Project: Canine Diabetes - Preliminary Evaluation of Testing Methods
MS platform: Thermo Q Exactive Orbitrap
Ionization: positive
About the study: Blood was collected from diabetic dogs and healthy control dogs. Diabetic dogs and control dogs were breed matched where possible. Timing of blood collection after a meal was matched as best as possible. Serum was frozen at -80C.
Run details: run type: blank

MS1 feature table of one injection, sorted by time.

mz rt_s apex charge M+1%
353.219 901 8.7e4 - -
790.623 901 6.8e4 - -
111.986 901 9.7e4 - -
282.909 901 8.7e4 - -
111.050 901 2.5e5 - -
837.618 901 1.7e5 - -
506.360 901 8.0e4 - -
241.216 901 7.4e4 - -
421.746 901 6.3e4 - -
92.503 902 2.5e5 - -
112.049 902 1.1e5 - -
97.514 902 1.0e5 - -
202.509 902 6.3e4 - -
90.526 902 2.9e5 - -
121.051 902 1.0e5 - -
768.587 902 6.2e4 - -
199.169 902 3.7e5 1 13
91.005 902 1.2e5 - -
152.047 902 7.5e4 - -
111.117 902 1.9e5 - -
92.006 902 1.1e5 - -
121.015 902 6.9e4 - -
311.255 902 6.8e4 - -
306.300 902 6.2e4 - -
129.127 902 6.7e4 - -
289.273 903 1.2e5 - -
403.232 903 1.1e5 - -
89.008 903 3.9e5 - -
130.035 903 6.5e4 - -
90.526 903 2.8e5 - -
391.283 903 6.3e4 - -
301.216 903 7.7e4 - -
114.517 903 6.7e4 - -
110.990 903 2.4e5 - -
131.022 903 7.3e4 - -
432.259 903 6.6e4 - -
87.092 904 9.9e4 - -
115.050 904 7.6e4 - -
99.014 904 7.7e4 - -
83.080 904 8.8e4 - -
78.999 904 7.3e4 - -
755.539 904 6.2e4 - -
70.991 904 1.4e5 - -
91.008 904 2.4e5 - -
242.180 904 1.3e5 1 13
93.503 904 6.9e4 - -
104.030 904 6.6e4 - -
299.257 905 1.3e5 - -
110.896 905 7.4e4 - -
102.055 905 6.3e4 - -
111.142 905 9.3e4 - -
283.262 905 6.4e4 - -
352.290 905 7.5e4 - -
110.899 905 6.2e4 - -
84.058 905 1.4e5 - -
92.006 905 7.4e4 - -
91.008 905 2.6e5 - -
377.325 905 1.1e5 1 19
71.085 905 6.6e4 - -
165.091 905 6.0e4 - -
399.307 906 1.2e5 - -
99.531 906 1.0e5 - -
92.503 906 2.5e5 - -
114.518 906 6.7e4 - -
754.533 906 1.1e5 - -
395.355 906 9.0e4 - -
98.961 906 6.1e4 - -
81.520 906 2.1e5 - -
149.023 907 1.3e5 - -
366.226 907 1.0e5 - -
101.034 907 8.7e4 - -
141.091 907 6.7e4 - -
89.507 907 4.1e5 - -
110.989 907 2.4e5 - -
349.200 907 2.1e5 1 21
371.182 907 1.4e5 1 24
87.092 907 1.3e5 - -
83.040 907 7.2e4 - -
74.060 907 4.0e5 - -
196.494 908 6.6e4 - -
130.533 908 8.5e4 - -
300.289 908 2.9e5 1 20
91.008 908 2.6e5 - -
140.082 909 3.2e5 - -
128.118 909 3.2e5 - -
110.990 909 2.7e5 - -
126.103 909 2.5e5 - -
123.079 909 1.3e5 - -
101.034 909 1.2e5 - -
153.113 909 1.0e5 - -
86.079 909 1.0e5 - -
111.986 909 9.8e4 - -
115.050 909 9.2e4 - -
92.006 909 9.6e4 - -
183.010 909 7.9e4 - -
482.405 909 6.5e4 - -
74.060 909 3.5e5 - -
90.526 909 2.8e5 - -
70.991 909 1.4e5 - -
351.328 909 7.8e4 - -
83.041 909 6.9e4 - -
408.249 910 8.0e4 - -
78.999 910 7.8e4 - -
104.107 910 6.8e4 - -
343.787 910 6.0e4 - -
81.520 911 2.3e5 - -
796.578 911 7.5e4 1 50
86.079 911 7.8e4 - -
419.247 911 7.1e4 - -
70.991 911 1.6e5 - -
432.755 912 2.4e5 - -
279.158 912 1.5e5 - -
443.239 912 2.0e5 1 27
143.106 912 1.0e5 - -
706.536 912 6.8e4 1 46
125.096 912 3.5e5 - -
438.284 912 1.7e5 1 36
403.247 912 8.3e4 - -
89.507 912 4.3e5 - -
114.518 912 6.6e4 - -
92.006 912 1.1e5 - -
91.008 913 2.8e5 - -
92.503 913 2.3e5 - -
81.520 913 2.2e5 - -
93.503 913 6.6e4 - -
92.006 914 1.1e5 - -
111.056 914 6.4e4 - -
438.378 914 8.1e4 1 41
90.526 914 2.7e5 - -
149.023 914 1.5e5 - -
424.304 914 1.3e5 1 23
429.260 914 2.2e5 1 24
81.045 914 2.6e5 - -
91.008 915 2.7e5 - -
81.520 915 1.9e5 - -
857.587 915 7.5e4 - -
114.518 915 6.5e4 - -
92.006 916 8.4e4 - -
93.503 916 6.3e4 - -
92.503 917 2.4e5 - -
356.351 917 2.0e5 1 25
81.520 917 1.8e5 - -
92.006 917 7.4e4 - -
111.142 917 7.0e4 - -
98.961 917 6.7e4 - -
338.341 917 1.5e5 1 27
89.507 917 4.1e5 - -
89.008 918 4.4e5 - -
102.066 918 9.6e4 - -
70.991 918 1.7e5 - -
142.097 918 1.1e5 - -
174.090 918 8.5e4 - -
89.008 918 4.2e5 - -
112.050 918 1.2e5 - -
74.060 919 4.1e5 - -
111.053 919 2.1e5 - -
114.518 919 7.2e4 - -
92.006 919 9.6e4 - -
89.507 920 4.0e5 - -
91.008 920 2.9e5 - -
394.352 920 1.7e5 - -
81.520 920 2.0e5 - -
70.991 921 1.5e5 - -
92.503 921 2.4e5 - -
83.081 921 6.3e4 - -
114.518 921 7.1e4 - -
87.092 921 1.6e5 - -
98.071 921 1.2e5 - -
86.060 921 7.3e4 - -
431.756 921 6.1e4 - -
356.351 922 1.9e5 1 25
84.058 922 1.0e5 - -
89.507 922 4.0e5 - -
121.015 922 6.5e4 - -
89.008 923 4.3e5 - -
92.006 923 9.9e4 - -
110.897 923 9.0e4 - -
81.520 923 1.6e5 - -
437.362 923 1.2e5 1 32
838.625 923 8.2e4 - -
733.556 923 2.1e5 - -
111.142 923 8.9e4 - -
89.008 924 4.0e5 - -
92.006 924 8.4e4 - -
91.008 924 2.8e5 - -
856.584 924 1.2e5 - -
110.900 924 6.1e4 - -
768.589 924 6.7e4 - -
81.045 925 3.7e5 - -
114.518 925 6.8e4 - -
81.520 925 1.9e5 - -
70.991 925 1.5e5 - -
355.281 925 8.1e4 - -
99.014 925 6.2e4 - -
89.008 925 3.9e5 - -
90.526 925 2.3e5 - -
93.503 925 8.5e4 - -
81.045 925 2.6e5 - -
350.326 925 1.9e5 - -
99.092 925 6.9e4 - -
